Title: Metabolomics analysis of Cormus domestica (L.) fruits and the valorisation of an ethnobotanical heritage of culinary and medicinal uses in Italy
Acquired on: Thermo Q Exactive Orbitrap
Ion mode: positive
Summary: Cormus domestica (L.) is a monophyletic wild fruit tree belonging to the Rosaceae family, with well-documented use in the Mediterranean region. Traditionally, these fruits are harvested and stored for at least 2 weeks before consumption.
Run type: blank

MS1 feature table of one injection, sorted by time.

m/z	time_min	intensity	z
523.5998	11.82	3.2e5	-
304.9331	11.82	3.1e5	-
372.8812	11.82	4.1e5	-
165.0881	11.82	3.8e5	-
262.9922	11.82	3.5e5	-
349.2344	11.82	3.5e5	-
221.9376	11.82	3.3e5	-
139.0363	11.82	3.3e5	-
228.9554	11.82	3.2e5	-
157.0017	11.82	3.1e5	-
281.1356	11.82	2.8e5	-
289.1771	11.83	3.4e5	-
241.0679	11.83	3.2e5	-
106.9635	11.83	2.9e5	-
162.9584	11.83	3.5e5	-
631.4901	11.83	3.4e5	-
333.0483	11.83	3.3e5	-
158.0865	11.84	3.0e5	-
241.1044	11.84	3.0e5	-
337.1980	11.84	2.8e5	-
284.2945	11.84	2.8e5	-
295.1514	11.84	3.8e5	-
210.9364	11.84	3.1e5	-
516.8495	11.84	2.9e5	-
120.0195	11.84	2.9e5	-
84.0806	11.85	4.1e5	-
351.2500	11.85	3.9e5	-
158.0962	11.85	3.6e5	-
369.2971	11.85	3.6e5	-
87.0830	11.85	3.3e5	-
142.0836	11.85	3.3e5	-
440.8684	11.85	3.1e5	-
384.8709	11.85	2.7e5	-
149.0229	11.85	1.6e6	-
110.0598	11.85	3.0e5	-
657.5054	11.86	1.1e6	1
149.0182	11.86	7.3e5	-
207.0014	11.86	3.4e5	-
314.9308	11.86	3.0e5	-
317.1144	11.86	4.1e5	-
128.0680	11.86	3.7e5	-
334.9144	11.86	2.8e5	-
146.0810	11.86	2.8e5	-
216.9992	11.87	4.0e5	-
379.2450	11.87	2.8e5	-
838.8373	11.88	3.4e5	-
315.1775	11.88	3.3e5	-
240.9024	11.88	3.3e5	-
120.9590	11.88	3.6e5	-
171.0737	11.89	4.0e5	-
74.0680	11.89	3.3e5	-
193.0829	11.89	4.7e5	-
194.9796	11.89	3.1e5	-
225.1455	11.90	4.0e5	-
155.0315	11.90	3.1e5	-
133.9724	11.90	3.0e5	-
308.8681	11.90	3.0e5	-
287.1323	11.90	2.9e5	-
187.0574	11.90	4.0e5	-
196.0136	11.90	3.3e5	-
227.0884	11.90	3.2e5	-
147.0500	11.90	3.2e5	-
321.2396	11.90	3.2e5	-
129.9592	11.90	2.9e5	-
241.1042	11.90	2.7e5	-
162.9914	11.91	1.2e6	-
140.9955	11.91	3.2e5	-
161.9856	11.91	3.1e5	-
257.1355	11.91	3.1e5	-
116.0705	11.91	3.8e5	-
187.1326	11.91	3.6e5	-
269.2471	11.91	3.4e5	-
129.0655	11.91	2.9e5	-
144.1380	11.92	3.7e5	-
210.9054	11.92	3.3e5	-
284.9096	11.92	2.9e5	-
138.0664	11.92	2.9e5	-
269.1720	11.92	2.9e5	-
164.9464	11.92	2.7e5	-
84.0806	11.92	4.3e5	-
257.2664	11.92	3.1e5	-
381.2606	11.93	3.7e5	-
221.9376	11.93	3.2e5	-
149.0061	11.94	9.3e5	-
196.0135	11.94	3.8e5	-
658.5093	11.94	3.4e5	-
311.1826	11.94	3.3e5	-
195.0872	11.94	3.2e5	-
283.1511	11.94	3.2e5	-
206.9871	11.94	2.9e5	-
689.1575	11.94	9.1e5	1
285.1669	11.94	5.2e5	-
800.6810	11.94	5.0e5	-
182.0234	11.94	3.9e5	-
85.0758	11.94	2.9e5	-
684.2021	11.95	2.3e6	1
712.2333	11.95	6.4e5	-
396.4192	11.96	8.1e5	-
418.4012	11.96	5.6e5	-
413.3013	11.96	3.0e5	-
113.1071	11.96	3.4e5	-
437.3452	11.97	3.4e5	-
523.5997	11.97	3.1e5	-
158.0865	11.97	3.0e5	-
155.1066	11.97	3.0e5	-
289.1771	11.97	2.8e5	-
211.1298	11.98	3.7e5	-
133.0395	11.98	3.5e5	-
372.8813	11.98	3.2e5	-
217.0467	11.98	3.1e5	-
249.1093	11.98	3.0e5	-
239.0886	11.98	4.7e5	-
123.0915	11.98	3.7e5	-
837.6925	11.98	3.6e5	-
349.2344	11.98	3.2e5	-
304.9330	11.99	3.1e5	-
265.1406	11.99	2.7e5	-
453.3695	11.99	3.9e5	-
255.1489	11.99	3.8e5	-
172.0940	11.99	3.5e5	-
773.6618	12.00	2.1e6	1
88.9526	12.00	3.7e5	-
334.9143	12.00	2.9e5	-
131.0013	12.00	3.7e5	-
149.9717	12.00	3.2e5	-
204.1414	12.01	3.5e5	-
110.0598	12.01	3.4e5	-
133.0395	12.01	3.9e5	-
106.9635	12.01	3.2e5	-
116.0704	12.01	3.1e5	-
847.5302	12.02	4.8e5	-
129.0656	12.02	4.8e5	-
305.2449	12.02	4.7e5	-
155.0315	12.02	4.3e5	-
138.0548	12.02	3.9e5	-
211.1437	12.02	3.3e5	-
615.3727	12.02	3.3e5	-
123.0500	12.02	3.2e5	-
341.2157	12.03	2.0e6	2
631.3504	12.03	1.8e6	1
705.3554	12.03	1.5e6	1
337.1641	12.03	1.4e6	1
193.0129	12.03	1.3e6	-
325.2029	12.03	1.0e6	-
655.3171	12.03	7.9e5	-
334.2086	12.03	7.9e5	-
773.3428	12.03	7.8e5	1
329.7025	12.03	7.4e5	-
207.0285	12.03	7.1e5	-
699.3380	12.03	7.0e5	-
647.3996	12.03	6.5e5	1
345.7158	12.03	6.1e5	-
165.0181	12.03	6.1e5	-
142.3438	12.03	5.5e5	-
193.9955	12.03	3.9e5	-
647.3239	12.03	3.7e5	-
257.2665	12.03	3.4e5	-
173.0208	12.03	3.1e5	-
305.1382	12.03	2.0e6	1
225.0390	12.03	1.4e6	-
959.6564	12.03	1.3e6	1
663.3776	12.03	1.0e6	1
939.6880	12.03	8.8e5	1
435.2734	12.03	7.5e5	-
634.5037	12.03	6.9e5	-
578.4412	12.03	5.9e5	-
767.3255	12.03	4.2e5	-
162.9584	12.03	4.1e5	-
841.3296	12.03	3.7e5	-
147.0500	12.04	3.4e5	-
1043.7873	12.04	1.7e6	1
104.1068	12.04	3.9e5	-
393.2091	12.04	2.9e5	-
475.4138	12.05	1.1e6	-
504.4403	12.05	4.5e5	-
419.3511	12.05	3.2e5	-
146.0810	12.05	3.0e5	-
149.0059	12.05	8.6e5	-
565.3834	12.05	5.5e5	-
559.3661	12.05	3.8e5	-
622.8408	12.05	3.0e5	-
708.5107	12.06	2.4e6	1
520.4718	12.06	1.7e6	1
736.5421	12.06	1.5e6	1
143.1064	12.06	3.1e5	-
680.4796	12.06	6.5e5	-
701.4089	12.06	5.6e5	-
210.9364	12.07	3.8e5	-
100.0755	12.08	2.9e5	-
74.0680	12.08	2.8e5	-
838.8362	12.08	4.2e5	-
84.0806	12.08	3.8e5	-
87.0829	12.08	3.7e5	-
106.9635	12.08	3.2e5	-
133.0391	12.09	4.1e5	-
129.9593	12.09	4.1e5	-
230.9659	12.09	3.2e5	-
167.1068	12.09	2.9e5	-
138.0547	12.09	4.5e5	-
837.6930	12.09	4.2e5	-
